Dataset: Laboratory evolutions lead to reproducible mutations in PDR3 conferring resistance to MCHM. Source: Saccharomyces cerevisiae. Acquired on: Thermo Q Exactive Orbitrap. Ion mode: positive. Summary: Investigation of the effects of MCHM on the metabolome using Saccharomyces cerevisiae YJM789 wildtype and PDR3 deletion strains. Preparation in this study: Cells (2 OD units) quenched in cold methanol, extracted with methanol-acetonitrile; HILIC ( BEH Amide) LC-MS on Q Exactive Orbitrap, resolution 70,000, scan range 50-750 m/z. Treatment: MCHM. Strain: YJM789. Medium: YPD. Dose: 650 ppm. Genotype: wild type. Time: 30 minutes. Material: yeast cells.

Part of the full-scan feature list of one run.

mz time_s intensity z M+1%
374.677 220 9.7e4 - -
112.113 220 9.6e4 - -
261.170 220 1.5e6 - -
285.457 220 4.6e5 - -
130.967 220 4.6e5 - -
110.017 220 3.3e5 - -
167.982 220 1.8e5 - -
111.024 220 1.4e5 - -
204.025 220 1.3e5 - -
164.995 220 1.1e5 - -
413.964 220 1.0e5 - -
245.936 220 7.8e4 - -
193.504 220 7.4e4 - -
373.925 221 1.1e6 2 28
374.176 221 8.8e5 - -
130.008 221 5.5e5 - -
235.170 221 3.6e5 - -
122.521 221 9.9e4 - -
197.021 221 8.2e4 - -
498.231 222 2.9e5 3 84
83.072 222 1.8e5 - -
61.049 222 1.8e5 - -
172.997 222 1.5e5 - -
159.962 222 1.1e5 - -
229.144 223 1.2e5 - -
272.951 223 9.3e4 - -
139.982 224 3.6e5 - -
378.175 224 1.6e5 - -
111.024 224 1.4e5 - -
125.083 224 1.2e5 - -
193.930 224 1.1e5 - -
146.500 224 1.0e5 - -
155.107 224 8.3e4 - -
270.955 224 7.2e4 - -
158.003 224 1.2e6 - -
227.983 224 1.1e6 - -
273.949 224 6.6e5 - -
264.944 224 4.4e5 - -
219.970 224 2.6e5 - -
129.103 224 9.2e4 - -
